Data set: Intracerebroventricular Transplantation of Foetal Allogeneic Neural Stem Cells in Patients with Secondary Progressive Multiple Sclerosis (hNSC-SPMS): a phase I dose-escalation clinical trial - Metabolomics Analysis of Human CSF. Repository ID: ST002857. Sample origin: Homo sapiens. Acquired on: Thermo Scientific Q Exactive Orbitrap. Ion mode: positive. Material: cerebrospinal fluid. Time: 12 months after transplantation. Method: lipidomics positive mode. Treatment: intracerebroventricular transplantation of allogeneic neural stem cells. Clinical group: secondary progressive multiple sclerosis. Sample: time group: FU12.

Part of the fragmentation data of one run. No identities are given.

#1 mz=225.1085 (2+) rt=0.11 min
|Mass|intensity|
|-----|-----|
|227.0398|87|
|207.1495|25|
|179.0762|330|
|165.0497|24|
|161.0659|329|
|160.0454|429|
|142.0349|999|
|137.0295|383|
|124.0251|30|
|119.0191|592|
|101.0089|46|

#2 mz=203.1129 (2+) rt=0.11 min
|Mass|intensity|
|-----|-----|
|179.0764|229|
|179.0518|59|
|176.6288|43|
|174.9880|44|
|164.6227|36|
|161.0658|256|
|161.0406|50|
|137.0296|938|
|124.4635|40|
|119.0191|999|
|107.1352|48|
|101.0091|76|
|82.3489|32|
|76.8816|32|
|60.2903|29|

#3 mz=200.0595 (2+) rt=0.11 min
|Mass|intensity|
|-----|-----|
|176.9833|342|
|158.9730|74|
|153.9669|130|
|153.0067|449|
|135.0505|107|
|134.9966|999|
|132.9935|73|
|117.3490|47|
|116.9862|911|
|114.9828|66|
|114.0870|54|
|98.9758|613|
|95.4541|53|
|87.6119|49|
|62.5042|35|
|58.1478|40|
|58.1449|52|
|56.9657|51|

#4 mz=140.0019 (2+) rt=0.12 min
|Mass|intensity|
|-----|-----|
|153.0068|314|
|134.9965|999|
|116.9860|975|
|98.9758|622|
|92.1607|65|
|79.9011|41|
|76.5430|44|
|68.9531|40|
|61.8365|36|
|59.8286|36|
|59.1166|40|
|57.9462|36|
|56.9657|165|
|55.9802|43|
|50.3514|36|

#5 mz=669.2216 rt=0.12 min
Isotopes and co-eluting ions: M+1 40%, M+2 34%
|Mass|intensity|
|-----|-----|
|434.6260|982|
|288.2834|999|
|121.3988|930|
|84.4597|885|
|73.6566|814|
|68.4405|923|
|59.0613|948|
|57.6665|868|

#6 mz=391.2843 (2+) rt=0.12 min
|Mass|intensity|
|-----|-----|
|260.8845|232|
|149.0232|999|
|104.2515|234|
|93.7632|236|
|64.8704|195|
|59.7319|213|
|59.3058|209|
|56.7608|190|

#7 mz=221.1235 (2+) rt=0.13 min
|Mass|intensity|
|-----|-----|
|201.9472|466|
|179.0765|556|
|161.0674|527|
|119.0193|999|
|85.6485|558|
|78.4735|390|
|61.2100|405|
|60.7696|410|

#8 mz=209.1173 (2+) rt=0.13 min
|Mass|intensity|
|-----|-----|
|212.0671|69|
|167.0553|999|
|149.0230|85|
|135.0805|491|
|107.0494|76|
|106.9554|68|
|105.1500|66|
|101.4071|65|
|94.6287|64|
|91.2188|57|

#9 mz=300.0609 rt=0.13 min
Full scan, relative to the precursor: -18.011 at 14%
|Mass|intensity|
|-----|-----|
|300.0616|999|
|263.3989|702|
|121.4382|585|
|80.1055|658|
|69.0587|465|
|60.2891|529|
|56.2527|547|

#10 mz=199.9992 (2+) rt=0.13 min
|Mass|intensity|
|-----|-----|
|189.3984|44|
|178.7344|43|
|176.9829|367|
|158.9720|83|
|158.0126|58|
|157.9763|47|
|153.9668|138|
|153.0073|293|
|135.0502|79|
|134.9965|999|
|132.9935|109|
|116.9862|767|
|114.9829|106|
|98.9758|583|
|96.6723|46|
|96.2833|42|
|82.1134|45|
|73.8711|39|
|59.9394|35|
|56.9658|41|
|53.7954|37|

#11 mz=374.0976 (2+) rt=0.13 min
|Mass|intensity|
|-----|-----|
|247.5762|601|
|114.8013|559|
|108.7851|684|
|97.2221|586|
|91.0579|999|
|69.5898|569|
|65.3861|530|
|65.1224|500|

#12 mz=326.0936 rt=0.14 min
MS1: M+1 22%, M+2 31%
|Mass|intensity|
|-----|-----|
|261.0310|999|
|101.7242|153|
|62.1569|119|
|59.4528|144|
|58.4650|124|
|54.2117|169|

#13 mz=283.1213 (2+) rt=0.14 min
|Mass|intensity|
|-----|-----|
|227.0223|193|
|225.0430|999|
|223.0633|644|
|213.9834|148|
|211.0973|127|
|197.1989|132|
|91.9633|130|
|63.5231|114|
|60.5963|152|

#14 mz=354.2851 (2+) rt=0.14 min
|Mass|intensity|
|-----|-----|
|261.0492|435|
|196.8410|424|
|136.7543|390|
|103.0761|999|
|69.8759|340|
|59.6246|330|
|56.2032|324|
|50.8715|320|
|50.7779|282|

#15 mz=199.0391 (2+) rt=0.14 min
|Mass|intensity|
|-----|-----|
|206.6718|232|
|192.3388|270|
|175.9850|999|
|160.3845|271|
|134.9964|572|
|131.9960|341|
|124.2678|288|
|116.9859|495|
|116.9719|357|
|98.9758|430|
|72.5692|197|
|70.8786|235|
|52.7712|174|

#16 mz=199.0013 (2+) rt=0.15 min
|Mass|intensity|
|-----|-----|
|184.4238|243|
|175.9849|999|
|168.0074|301|
|145.7749|238|
|134.9967|449|
|127.5159|220|
|116.9862|382|
|116.9724|629|
|98.9763|302|
|93.7221|212|
|85.4782|225|
|81.9704|176|
|77.3168|232|
|74.6872|233|
|64.7269|178|
|63.8607|196|
|62.5262|180|
|60.2229|205|
|54.3977|176|

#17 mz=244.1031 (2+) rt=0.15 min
|Mass|intensity|
|-----|-----|
|202.0933|39|
|184.0821|61|
|179.0764|858|
|175.2050|38|
|173.9166|33|
|165.0510|43|
|161.0660|856|
|161.0450|41|
|160.0453|378|
|142.0349|633|
|137.0296|765|
|119.0191|999|
|101.0091|86|
|82.9988|37|
|56.9800|27|
|56.1996|28|

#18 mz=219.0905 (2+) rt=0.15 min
|Mass|intensity|
|-----|-----|
|182.7468|233|
|176.9824|214|
|153.9677|270|
|153.0074|323|
|138.7515|208|
|134.9967|999|
|129.3345|223|
|116.9860|843|
|98.9758|599|

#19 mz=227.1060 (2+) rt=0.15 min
|Mass|intensity|
|-----|-----|
|239.9371|166|
|181.0740|363|
|163.0624|206|
|162.0432|609|
|144.0320|999|
|139.7828|208|
|139.0270|559|
|121.0167|845|
|120.0196|159|
|111.0997|150|
|85.1608|138|
|76.0597|139|
|72.2338|153|
|59.1084|137|

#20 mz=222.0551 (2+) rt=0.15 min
|Mass|intensity|
|-----|-----|
|176.0229|212|
|158.0126|685|
|153.1373|175|
|153.0072|258|
|134.9965|941|
|131.9953|182|
|131.2879|172|
|116.9862|999|
|102.8305|165|
|98.9758|834|
|92.5519|186|
|55.7402|135|
|55.0125|136|

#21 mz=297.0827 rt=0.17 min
|Mass|intensity|
|-----|-----|
|283.0284|999|
|281.0520|329|
|181.0082|645|
|162.9977|419|
|136.9695|178|
|132.9868|253|
|91.0577|302|
|80.9484|485|
|73.0477|171|

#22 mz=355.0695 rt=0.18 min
|Mass|intensity|
|-----|-----|
|355.0714|129|
|285.0093|363|
|191.0400|999|
|181.0081|438|
|180.8962|113|
|178.8994|154|
|96.9223|170|
|91.0580|780|
|80.9484|475|
|73.0476|145|
|62.9826|469|

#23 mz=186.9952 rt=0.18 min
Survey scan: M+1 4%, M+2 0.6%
|Mass|intensity|
|-----|-----|
|104.9927|999|

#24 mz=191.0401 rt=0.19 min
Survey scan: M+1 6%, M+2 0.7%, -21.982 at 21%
|Mass|intensity|
|-----|-----|
|191.0402|999|
|173.0297|150|
|167.0551|6|
|62.9827|28|

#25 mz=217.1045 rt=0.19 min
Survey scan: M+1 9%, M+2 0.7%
|Mass|intensity|
|-----|-----|
|217.1046|999|
|176.0659|11|
|176.0416|6|
|135.0027|30|
|98.9194|14|
|96.9218|8|
|82.9457|6|
|80.9484|12|

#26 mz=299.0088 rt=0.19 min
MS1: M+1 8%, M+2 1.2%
|Mass|intensity|
|-----|-----|
|135.0029|999|
|104.9927|39|
|82.9457|27|
|80.9486|33|
|62.9825|73|

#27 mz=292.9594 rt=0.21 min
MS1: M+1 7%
|Mass|intensity|
|-----|-----|
|128.9536|999|
|62.9824|22|

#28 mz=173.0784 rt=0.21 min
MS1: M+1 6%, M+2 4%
|Mass|intensity|
|-----|-----|
|173.0785|999|
|155.1266|27|
|120.9915|15|
|109.1014|26|
|105.1412|14|
|67.0549|19|
|62.8835|13|

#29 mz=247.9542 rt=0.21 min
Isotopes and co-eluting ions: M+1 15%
|Mass|intensity|
|-----|-----|
|207.1108|71|
|129.8690|45|
|105.9959|347|
|104.9927|415|
|82.9456|999|
|51.8991|34|

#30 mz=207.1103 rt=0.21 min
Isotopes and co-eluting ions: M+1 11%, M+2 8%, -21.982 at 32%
|Mass|intensity|
|-----|-----|
|207.1105|999|
|80.9485|55|
|62.9825|84|

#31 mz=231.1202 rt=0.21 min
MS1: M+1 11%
|Mass|intensity|
|-----|-----|
|231.1203|999|
|149.0182|80|
|122.1153|42|
|116.9026|60|
|104.9928|59|
|80.9486|240|
|62.9825|54|
|62.9562|36|

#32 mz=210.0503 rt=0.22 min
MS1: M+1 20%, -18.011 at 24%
|Mass|intensity|
|-----|-----|
|210.0500|999|
|146.0193|201|
|74.9974|147|
|53.9361|101|

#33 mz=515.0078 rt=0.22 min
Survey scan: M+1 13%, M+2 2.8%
|Mass|intensity|
|-----|-----|
|292.9585|31|
|268.9983|414|
|220.9096|21|
|186.9953|999|
|128.9536|386|
|104.9927|971|
|82.9455|33|
|80.9486|50|

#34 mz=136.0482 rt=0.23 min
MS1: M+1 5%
|Mass|intensity|
|-----|-----|
|136.0482|999|
|78.0818|9|
|55.9722|7|

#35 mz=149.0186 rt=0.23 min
|Mass|intensity|
|-----|-----|
|149.0208|75|
|105.0341|82|
|93.0704|37|
|62.9826|999|
|54.0681|26|
|53.9357|22|
|53.0461|23|

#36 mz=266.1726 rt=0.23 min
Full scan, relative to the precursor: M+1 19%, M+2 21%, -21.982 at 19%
|Mass|intensity|
|-----|-----|
|266.1725|808|
|221.2224|404|
|134.0327|562|
|104.9926|584|
|101.9598|327|
|82.9456|999|
|64.9792|359|

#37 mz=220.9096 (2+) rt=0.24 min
|Mass|intensity|
|-----|-----|
|104.9927|88|
|80.9485|999|

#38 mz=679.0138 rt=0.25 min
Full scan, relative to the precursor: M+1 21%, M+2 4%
|Mass|intensity|
|-----|-----|
|668.8158|51|
|588.3971|53|
|538.0818|50|
|511.3010|59|
|398.0679|50|
|342.0761|51|
|292.9597|148|
|268.9984|923|
|246.9501|52|
|244.9539|126|
|222.9069|56|
|220.9094|65|
|186.9951|999|
|128.9536|575|
|104.9928|622|
|82.9455|103|
|80.9485|166|

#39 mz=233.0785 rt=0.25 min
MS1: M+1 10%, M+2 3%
|Mass|intensity|
|-----|-----|
|233.0795|999|
|204.1395|100|
|192.1001|219|
|174.9962|222|
|138.1019|98|
|82.9453|117|
|62.9825|144|

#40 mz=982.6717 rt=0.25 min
|Mass|intensity|
|-----|-----|
|801.8920|701|
|716.7753|684|
|244.9540|999|
|221.0659|621|
|128.9534|677|
|103.0031|658|
|82.0562|509|

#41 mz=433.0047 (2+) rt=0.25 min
|Mass|intensity|
|-----|-----|
|268.9985|50|
|198.8621|27|
|186.9953|578|
|128.9536|121|
|104.9927|999|
|82.9456|44|
|80.9486|119|

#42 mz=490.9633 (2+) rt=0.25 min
|Mass|intensity|
|-----|-----|
|268.9982|193|
|256.8209|40|
|244.9540|384|
|198.8623|52|
|196.8656|45|
|186.9953|686|
|162.9507|71|
|140.9035|37|
|138.9068|40|
|128.9535|308|
|104.9927|999|
|82.9456|57|
|80.9485|598|

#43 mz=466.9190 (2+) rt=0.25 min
|Mass|intensity|
|-----|-----|
|268.9984|90|
|244.9539|514|
|220.9100|53|
|186.9954|420|
|162.9511|98|
|128.9536|332|
|104.9927|999|
|80.9485|922|

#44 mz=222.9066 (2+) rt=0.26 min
|Mass|intensity|
|-----|-----|
|225.0428|146|
|164.9205|53|
|140.9039|27|
|104.9928|219|
|82.9456|999|
|80.9485|992|

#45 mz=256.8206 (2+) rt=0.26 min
|Mass|intensity|
|-----|-----|
|140.9035|59|
|138.9064|56|
|82.9455|329|
|80.9485|999|

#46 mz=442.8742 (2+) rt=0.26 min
|Mass|intensity|
|-----|-----|
|468.7587|21|
|244.9538|337|
|226.3783|20|
|220.9093|179|
|196.8658|26|
|186.9955|165|
|162.9508|107|
|128.9535|143|
|104.9927|660|
|80.9485|999|

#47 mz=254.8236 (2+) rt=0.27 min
|Mass|intensity|
|-----|-----|
|138.9065|85|
|80.9485|999|

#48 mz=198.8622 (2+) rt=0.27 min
|Mass|intensity|
|-----|-----|
|82.9456|510|
|80.9485|999|

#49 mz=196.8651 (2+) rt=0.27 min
|Mass|intensity|
|-----|-----|
|80.9485|999|

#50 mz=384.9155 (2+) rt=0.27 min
|Mass|intensity|
|-----|-----|
|244.9545|108|
|186.9955|194|
|162.9508|88|
|128.9535|131|
|104.9927|889|
|80.9485|999|
|62.9826|28|

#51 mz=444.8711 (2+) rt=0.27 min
|Mass|intensity|
|-----|-----|
|359.0272|78|
|246.9518|158|
|244.9543|336|
|222.9065|141|
|220.9095|85|
|207.5218|22|
|186.9957|233|
|167.0552|55|
|164.9480|45|
|164.9207|31|
|162.9507|105|
|156.0513|20|
|148.9807|21|
|128.9537|221|
|123.3374|24|
|104.9927|897|
|96.9223|66|
|96.8985|20|
|91.0578|47|
|82.9456|534|
|80.9485|999|
|73.0476|23|

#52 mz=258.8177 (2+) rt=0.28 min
|Mass|intensity|
|-----|-----|
|154.9689|44|
|142.9008|22|
|140.9035|98|
|138.9068|23|
|82.9455|999|
|80.9485|985|

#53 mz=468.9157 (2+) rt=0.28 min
|Mass|intensity|
|-----|-----|
|268.9972|53|
|246.9504|286|
|244.9538|347|
|222.9066|78|
|186.9955|418|
|178.8987|51|
|173.6085|27|
|164.9479|39|
|162.9512|42|
|156.9865|24|
|128.9536|305|
|126.1312|24|
|121.4653|25|
|121.0724|26|
|106.6616|23|
|104.9927|999|
|96.9226|43|
|82.9456|497|
|80.9486|539|
|72.3400|23|
|62.9825|32|
|54.8609|22|

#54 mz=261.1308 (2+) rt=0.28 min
|Mass|intensity|
|-----|-----|
|261.1308|999|
|142.9007|12|
|120.9663|19|
|96.9223|402|
|82.9456|204|
|80.9485|101|
|62.9826|73|

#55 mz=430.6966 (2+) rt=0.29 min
|Mass|intensity|
|-----|-----|
|256.8203|66|
|254.8241|46|
|198.8622|110|
|196.8651|186|
|140.9035|44|
|138.9066|133|
|135.0027|20|
|82.9455|170|
|80.9485|999|

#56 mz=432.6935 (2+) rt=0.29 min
|Mass|intensity|
|-----|-----|
|268.9979|59|
|258.8185|23|
|256.8204|52|
|200.8592|42|
|198.8620|132|
|196.8649|69|
|186.9953|607|
|140.9035|63|
|138.9065|55|
|128.9536|103|
|104.9927|999|
|82.9456|282|
|80.9485|664|

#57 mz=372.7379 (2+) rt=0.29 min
|Mass|intensity|
|-----|-----|
|286.0121|23|
|256.8201|29|
|198.8621|122|
|196.8649|147|
|140.9034|107|
|138.9065|213|
|91.0580|82|
|82.9455|186|
|80.9485|999|

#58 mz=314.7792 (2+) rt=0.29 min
|Mass|intensity|
|-----|-----|
|198.8621|50|
|196.8647|30|
|140.9039|28|
|138.9063|69|
|82.9455|247|
|80.9485|999|

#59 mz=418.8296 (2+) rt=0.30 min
|Mass|intensity|
|-----|-----|
|244.9540|100|
|220.9095|209|
|196.8649|61|
|186.9951|27|
|162.9510|37|
|138.9065|50|
|128.9538|49|
|104.9927|278|
|80.9485|999|

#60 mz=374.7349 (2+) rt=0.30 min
|Mass|intensity|
|-----|-----|
|379.5764|20|
|258.8182|24|
|256.6599|21|
|235.6138|21|
|200.8585|48|
|198.8621|156|
|196.8650|52|
|142.8996|21|
|140.9036|175|
|138.9064|125|
|128.9536|273|
|82.9456|485|
|80.9485|999|
